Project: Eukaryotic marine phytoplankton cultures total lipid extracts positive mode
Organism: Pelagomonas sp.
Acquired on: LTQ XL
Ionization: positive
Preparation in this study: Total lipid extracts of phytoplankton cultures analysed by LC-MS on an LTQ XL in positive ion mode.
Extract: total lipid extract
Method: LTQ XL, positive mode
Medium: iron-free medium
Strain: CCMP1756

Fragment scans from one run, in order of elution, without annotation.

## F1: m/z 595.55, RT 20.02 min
199.000=51,
243.118=127,
271.188=86,
287.221=81,
303.215=48,
315.301=61,
331.172=279,
332.182=35,
347.267=95,
375.259=75,
469.349=459,
470.334=105,
509.291=999,
510.329=270,
523.385=115,
576.561=36,
577.302=184,
578.321=44

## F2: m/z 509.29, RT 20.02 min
171.039=174,
183.093=123,
185.199=90,
213.202=58,
215.053=377,
243.058=491,
271.115=311,
273.240=211,
287.141=284,
288.170=74,
303.231=188,
315.184=122,
331.249=999,
332.275=115,
347.304=230,
349.315=325,
375.249=220,
376.298=70

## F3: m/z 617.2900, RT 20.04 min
175.082=56,
177.055=114,
221.143=98,
255.159=72,
265.072=80,
279.091=69,
291.349=999,
299.271=120,
317.266=61,
319.288=118,
335.220=354,
423.327=174,
425.268=128,
485.220=55,
491.233=276,
511.321=101,
529.370=213,
573.380=297

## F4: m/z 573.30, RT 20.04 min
165.096=49,
177.056=117,
221.030=66,
235.176=165,
247.168=100,
255.191=76,
265.078=59,
279.197=56,
291.198=999,
309.142=48,
317.170=92,
335.254=215,
359.266=105,
403.224=52,
447.266=435,
485.284=165,
529.329=169,
555.253=68

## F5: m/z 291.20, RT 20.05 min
84.981=113,
118.942=47,
121.027=57,
135.059=36,
147.054=315,
163.106=47,
165.032=118,
177.002=22,
191.175=23,
247.231=999

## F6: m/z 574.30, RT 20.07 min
177.109=102,
220.953=86,
235.028=122,
236.103=112,
247.282=84,
248.180=93,
255.136=106,
256.192=118,
291.219=680,
292.292=999,
335.168=122,
336.118=240,
359.172=89,
360.247=117,
447.233=238,
448.314=534,
486.277=338,
530.284=267

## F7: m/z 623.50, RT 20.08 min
171.118=81,
181.102=83,
183.070=72,
185.162=51,
194.954=74,
197.171=118,
199.150=66,
201.096=60,
211.210=88,
213.155=121,
221.217=72,
223.206=67,
227.205=70,
239.116=65,
277.197=53,
293.026=75,
313.295=999,
367.358=92

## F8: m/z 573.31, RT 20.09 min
175.053=58,
177.062=68,
220.993=68,
235.171=96,
247.152=124,
255.134=101,
265.133=84,
273.157=52,
291.307=999,
315.265=48,
317.300=106,
323.065=65,
335.133=206,
359.210=99,
403.305=54,
447.285=489,
485.323=148,
529.357=96

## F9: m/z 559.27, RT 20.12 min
165.007=74,
175.050=66,
177.099=134,
190.984=57,
221.059=109,
233.245=119,
235.149=159,
255.158=101,
265.048=56,
277.292=999,
303.121=77,
321.107=228,
323.179=84,
359.197=141,
403.238=91,
447.198=752,
471.261=146,
515.349=133

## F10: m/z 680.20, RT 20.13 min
309.351=106,
567.404=142,
588.227=513,
589.285=197,
591.438=106,
592.466=117,
601.273=223,
619.365=165,
623.225=410,
643.428=102,
646.546=128,
647.378=131,
649.404=96,
660.476=95,
661.470=999,
662.691=300,
670.823=96,
678.548=165

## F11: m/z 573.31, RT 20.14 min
177.116=118,
221.121=63,
235.142=136,
247.275=106,
255.105=93,
264.983=70,
291.320=999,
309.094=69,
317.336=137,
323.150=70,
335.218=235,
359.263=93,
403.217=69,
415.316=79,
447.207=522,
485.353=155,
529.245=163,
555.240=322

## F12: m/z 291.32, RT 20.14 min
84.911=86,
118.957=32,
147.068=315,
163.154=54,
165.042=130,
191.148=28,
247.146=999

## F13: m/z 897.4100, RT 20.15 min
256.979=25,
274.997=109,
623.474=999,
624.621=292

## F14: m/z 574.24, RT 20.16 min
177.096=96,
220.921=82,
235.093=126,
236.182=117,
247.166=66,
255.145=120,
256.127=71,
291.229=685,
292.230=999,
335.192=119,
336.175=224,
360.238=125,
380.017=72,
447.230=247,
448.228=483,
486.243=230,
529.933=141,
530.556=190

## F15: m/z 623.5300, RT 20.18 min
171.128=79,
181.095=109,
183.169=76,
185.020=78,
187.105=83,
199.126=105,
201.054=80,
211.206=122,
213.234=68,
221.071=74,
223.195=71,
225.185=117,
238.978=122,
241.222=74,
297.169=88,
313.349=999,
367.375=190,
531.533=85

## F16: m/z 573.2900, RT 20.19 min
165.054=43,
177.136=90,
193.128=52,
220.962=43,
235.120=144,
247.281=116,
255.102=106,
265.106=62,
279.140=52,
291.227=999,
317.251=86,
323.149=63,
335.206=256,
359.185=142,
441.328=44,
447.237=551,
485.243=179,
529.388=163

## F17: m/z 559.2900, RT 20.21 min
165.084=47,
175.062=53,
177.132=141,
209.113=47,
221.078=75,
233.278=114,
235.113=174,
255.140=107,
259.214=54,
265.124=57,
277.207=999,
321.187=226,
323.172=92,
359.250=177,
403.255=82,
447.200=826,
471.237=154,
515.364=171

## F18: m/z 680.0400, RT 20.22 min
309.189=164,
573.058=353,
588.247=910,
589.422=255,
601.115=516,
602.227=172,
605.349=154,
617.000=164,
618.628=155,
619.326=263,
622.261=261,
623.391=158,
646.290=160,
647.280=296,
649.439=152,
660.465=325,
661.513=999,
662.736=449

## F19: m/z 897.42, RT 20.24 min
256.984=25,
275.004=117,
313.368=22,
623.437=999,
624.572=308,
879.357=25

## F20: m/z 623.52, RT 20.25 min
173.072=73,
182.235=77,
183.227=79,
185.008=210,
199.093=152,
201.024=99,
202.166=140,
209.154=145,
211.150=110,
213.132=78,
232.932=93,
235.173=83,
239.165=165,
294.311=82,
311.341=76,
313.316=999,
314.290=263,
367.332=165

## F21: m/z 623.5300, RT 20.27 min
169.012=62,
181.146=89,
183.102=106,
185.185=81,
195.218=113,
197.183=142,
207.226=70,
209.019=62,
211.188=106,
213.096=101,
225.183=67,
237.263=116,
239.089=101,
257.149=68,
293.180=93,
297.249=68,
313.215=999,
367.377=168

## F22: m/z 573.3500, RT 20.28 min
165.096=54,
175.019=47,
177.078=127,
235.012=112,
247.155=141,
255.118=96,
265.171=68,
289.339=47,
291.203=999,
309.148=49,
317.130=104,
323.286=52,
335.176=239,
359.249=103,
447.287=447,
467.070=50,
485.262=194,
529.349=151

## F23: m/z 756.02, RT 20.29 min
281.232=154,
422.277=999,
423.204=156,
481.440=249,
509.530=242,
537.383=179,
663.528=127,
683.626=114,
685.597=119,
695.585=211,
706.585=217,
722.340=160,
723.543=165,
728.578=151,
736.520=933,
737.538=493,
738.443=190,
741.850=199

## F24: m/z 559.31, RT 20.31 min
165.080=99,
177.034=100,
221.139=63,
233.174=108,
235.179=111,
255.147=107,
265.128=70,
277.130=999,
278.998=72,
309.166=59,
321.196=280,
323.200=67,
359.286=90,
365.154=74,
403.312=105,
447.208=736,
471.270=173,
515.357=147

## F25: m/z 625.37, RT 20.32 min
177.084=103,
221.089=160,
239.158=83,
255.083=105,
265.078=286,
283.258=91,
299.210=385,
309.160=71,
327.325=110,
343.248=517,
353.138=100,
371.227=115,
397.243=96,
405.377=46,
415.337=999,
493.401=77,
537.358=450,
581.431=417

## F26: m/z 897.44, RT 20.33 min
256.929=28,
275.006=102,
621.497=37,
623.532=999,
624.547=291

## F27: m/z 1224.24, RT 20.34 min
412.312=999,
413.375=129,
414.385=112,
696.473=29,
697.547=34,
925.460=26,
943.662=22,
945.174=33,
1100.113=29,
1160.970=26,
1162.545=26,
1187.448=35,
1191.799=24,
1193.597=25,
1204.689=70,
1205.578=46,
1206.483=70,
1213.830=26

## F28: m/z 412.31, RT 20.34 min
116.920=318,
128.980=308,
130.870=542,
143.038=999,
144.029=179,
145.101=423,
156.044=726,
173.200=167,
182.040=263,
199.073=285,
209.817=161,
232.138=163,
288.032=260,
302.082=174,
314.031=224,
320.262=227,
330.307=177,
385.331=226

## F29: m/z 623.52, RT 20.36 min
181.123=103,
183.120=94,
185.018=72,
197.106=62,
199.207=68,
201.112=85,
209.206=126,
211.053=133,
221.027=59,
225.159=83,
237.117=59,
239.066=88,
251.064=67,
293.252=134,
297.173=74,
311.387=141,
313.297=999,
367.344=209

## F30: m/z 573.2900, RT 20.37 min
177.078=115,
190.990=54,
221.106=76,
235.096=134,
247.292=133,
253.091=63,
255.121=150,
265.027=65,
291.212=999,
309.233=56,
317.215=65,
323.131=60,
335.272=181,
359.222=125,
403.209=51,
447.204=519,
485.342=197,
529.425=189

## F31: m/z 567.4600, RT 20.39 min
171.099=128,
173.082=70,
175.084=88,
185.095=89,
195.071=71,
215.090=127,
241.257=126,
259.185=111,
309.280=999,
315.228=248,
337.254=81,
363.271=368,
387.148=90,
445.433=73,
447.414=89,
475.465=114,
493.433=442,
511.535=170

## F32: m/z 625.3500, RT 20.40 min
177.063=146,
221.087=364,
223.215=49,
255.256=151,
265.108=321,
283.167=80,
299.227=534,
309.247=237,
327.295=168,
343.200=694,
353.114=105,
371.176=130,
397.348=63,
415.306=999,
449.435=67,
493.217=123,
537.420=500,
581.444=466

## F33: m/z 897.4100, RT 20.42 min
256.888=23,
274.915=103,
313.356=23,
621.602=70,
623.525=999,
624.640=224

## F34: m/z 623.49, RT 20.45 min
183.057=117,
185.166=64,
195.059=116,
197.126=120,
207.052=75,
211.207=122,
213.149=71,
221.051=67,
225.087=109,
237.167=102,
239.227=143,
251.296=68,
293.313=131,
297.330=90,
313.314=999,
325.331=63,
367.444=124,
383.287=84

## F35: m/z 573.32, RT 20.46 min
173.175=56,
177.094=102,
191.141=58,
221.149=64,
235.061=144,
247.251=127,
255.102=113,
265.160=60,
291.228=999,
315.162=51,
317.270=68,
335.348=206,
359.263=106,
379.156=49,
403.226=50,
447.237=462,
485.332=186,
529.198=227

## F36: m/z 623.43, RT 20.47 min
171.096=158,
173.174=318,
181.171=207,
182.972=679,
185.052=220,
187.127=281,
195.102=999,
211.158=284,
213.030=300,
221.123=413,
237.230=338,
239.056=671,
253.126=281,
279.254=646,
367.417=772,
453.086=861,
541.594=200,
549.744=154

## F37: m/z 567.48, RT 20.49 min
170.988=150,
173.168=160,
175.053=86,
185.079=117,
187.103=159,
197.169=77,
213.217=77,
309.316=999,
311.106=103,
313.240=98,
315.265=248,
333.276=124,
363.249=633,
433.530=74,
465.472=75,
475.563=110,
493.517=598,
511.410=296

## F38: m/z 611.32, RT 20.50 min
177.098=116,
204.915=56,
221.060=198,
223.151=54,
265.147=316,
285.108=508,
309.190=129,
327.269=244,
329.107=624,
353.235=96,
371.307=91,
391.481=81,
397.162=102,
415.243=999,
479.456=70,
505.117=90,
523.362=268,
567.334=344

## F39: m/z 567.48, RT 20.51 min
159.128=204,
161.095=164,
171.053=169,
173.149=243,
175.101=186,
185.016=351,
199.163=268,
215.266=166,
217.211=213,
241.225=201,
259.220=145,
309.335=999,
315.274=586,
363.331=580,
493.440=401,
494.557=187,
511.441=180,
548.851=200

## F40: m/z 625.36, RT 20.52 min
177.078=160,
221.133=233,
255.138=135,
265.148=321,
299.197=375,
309.119=170,
327.375=127,
343.065=563,
353.126=102,
371.180=123,
397.266=93,
405.326=65,
415.309=999,
449.409=63,
493.436=172,
537.441=357,
581.374=398,
607.119=54

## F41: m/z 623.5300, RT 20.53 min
173.159=84,
181.205=81,
183.199=67,
185.110=67,
195.109=90,
197.089=136,
199.210=80,
201.071=71,
209.185=74,
211.150=66,
213.156=91,
223.208=113,
239.236=88,
251.252=65,
293.194=135,
311.319=58,
313.283=999,
367.314=87

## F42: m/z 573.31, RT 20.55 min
165.047=57,
175.000=54,
177.062=75,
221.072=51,
235.109=124,
247.190=128,
255.128=72,
265.146=65,
279.173=47,
289.182=64,
291.208=999,
317.350=80,
323.240=60,
335.259=212,
359.154=172,
447.214=539,
485.340=203,
529.279=189

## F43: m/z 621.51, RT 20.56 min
181.183=122,
197.116=266,
199.158=116,
219.265=106,
221.060=295,
225.202=87,
237.148=155,
238.158=159,
255.272=161,
269.309=72,
275.279=115,
293.192=152,
311.289=999,
321.378=74,
355.017=140,
367.201=317,
440.146=175,
547.554=146

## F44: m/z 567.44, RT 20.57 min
161.191=117,
173.123=190,
185.086=124,
197.244=118,
199.135=112,
201.159=120,
215.205=114,
241.218=167,
253.145=107,
309.281=999,
311.300=128,
315.349=561,
337.309=129,
363.266=893,
465.565=141,
475.433=174,
493.480=699,
511.532=272

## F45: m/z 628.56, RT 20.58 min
221.027=25,
265.078=24,
285.283=29,
309.156=25,
329.131=51,
415.218=108,
523.274=26,
567.312=28,
611.326=999,
612.331=124

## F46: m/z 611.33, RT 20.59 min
177.021=243,
221.119=200,
223.227=84,
241.144=105,
265.049=232,
283.041=47,
285.085=353,
309.146=186,
327.292=67,
329.101=538,
353.187=60,
371.290=162,
391.390=52,
397.107=74,
415.328=999,
435.410=64,
523.350=246,
567.459=245

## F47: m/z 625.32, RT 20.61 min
176.968=308,
221.086=326,
223.110=86,
255.092=142,
265.135=313,
283.202=96,
299.148=553,
309.129=270,
327.162=173,
343.244=995,
353.169=93,
371.319=231,
397.213=117,
415.320=999,
449.304=74,
493.257=188,
537.425=514,
581.402=268

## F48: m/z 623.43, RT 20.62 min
169.056=76,
181.201=75,
182.984=108,
187.066=80,
195.162=95,
197.067=109,
199.058=154,
201.138=99,
209.114=109,
213.176=99,
221.231=91,
223.239=104,
225.176=152,
239.130=212,
253.264=116,
293.284=86,
313.320=999,
367.378=108

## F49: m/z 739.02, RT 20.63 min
309.248=96,
479.437=137,
480.419=97,
481.435=80,
544.105=63,
549.494=101,
567.474=999,
623.310=136,
677.231=65,
679.268=75,
692.664=72,
703.059=75,
719.420=103,
720.455=254,
721.434=336,
722.374=67,
724.719=61,
727.299=80

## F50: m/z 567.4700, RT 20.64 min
199.150=57,
227.150=68,
233.182=68,
241.296=165,
309.302=511,
315.275=137,
329.279=126,
343.288=63,
363.424=78,
409.467=60,
447.440=55,
457.468=74,
475.366=117,
483.453=125,
493.499=999,
511.103=151,
511.758=223,
531.431=107

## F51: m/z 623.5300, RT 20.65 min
183.164=464,
187.108=146,
197.247=372,
201.175=319,
207.256=111,
209.211=159,
220.181=115,
225.216=201,
239.034=111,
249.289=281,
257.136=118,
285.131=135,
294.238=118,
311.165=132,
312.345=160,
313.330=999,
367.288=133,
553.728=130

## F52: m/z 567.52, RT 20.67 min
171.048=115,
173.071=113,
175.179=75,
185.184=136,
217.181=63,
241.223=125,
309.260=999,
311.225=94,
315.329=269,
329.314=63,
331.260=66,
333.115=63,
337.300=112,
363.333=612,
475.446=156,
493.485=422,
507.514=77,
511.479=148

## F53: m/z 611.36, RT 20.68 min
177.081=354,
221.105=288,
241.156=118,
265.166=282,
283.162=64,
285.237=473,
309.206=245,
327.226=131,
329.157=551,
353.288=64,
371.374=155,
397.263=65,
415.287=999,
435.389=135,
479.252=129,
523.366=420,
567.328=402,
592.998=71

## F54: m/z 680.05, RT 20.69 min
447.191=87,
493.864=111,
535.242=60,
607.137=92,
618.811=137,
619.459=110,
620.456=60,
621.640=71,
622.574=65,
646.430=85,
647.254=103,
661.230=999,
662.317=211,
663.412=238,
664.690=101,
667.331=74,
670.018=82,
678.541=854

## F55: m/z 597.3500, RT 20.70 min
176.959=170,
221.137=125,
223.274=45,
227.095=165,
265.106=175,
271.109=196,
309.156=155,
315.181=362,
327.297=65,
353.189=107,
359.146=50,
371.222=107,
377.409=43,
397.175=81,
415.346=999,
465.197=70,
509.404=300,
553.341=304

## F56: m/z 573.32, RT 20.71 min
165.101=83,
175.112=61,
177.026=93,
220.994=57,
235.140=133,
247.145=120,
253.073=47,
255.169=92,
265.098=50,
273.261=50,
291.337=999,
317.241=75,
323.237=49,
335.197=242,
359.284=132,
447.331=554,
485.258=149,
529.372=200

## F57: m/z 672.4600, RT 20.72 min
227.167=232,
265.163=26,
283.273=76,
284.304=51,
353.216=32,
371.260=48,
415.323=42,
459.303=999,
460.343=67,
653.222=34,
654.258=94,
655.297=137

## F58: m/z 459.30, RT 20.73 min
131.046=44,
133.050=637,
175.064=83,
177.003=999,
195.100=51,
221.016=530,
223.231=69,
239.158=89,
265.055=450,
267.154=44,
283.198=81,
309.058=374,
327.183=161,
353.202=250,
371.252=658,
397.112=97,
415.332=777,
441.261=150

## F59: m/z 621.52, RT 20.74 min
173.047=152,
181.109=121,
183.027=119,
185.233=249,
192.170=155,
201.240=261,
203.072=150,
207.012=160,
223.254=275,
225.086=129,
237.197=170,
247.068=126,
257.180=154,
259.222=120,
277.286=124,
311.373=999,
357.364=233,
385.092=121

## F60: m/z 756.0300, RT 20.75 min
413.095=36,
509.613=23,
567.450=999,
721.289=68,
722.972=27,
736.769=48,
737.541=35,
738.580=113,
739.337=418,
741.945=30,
746.559=38
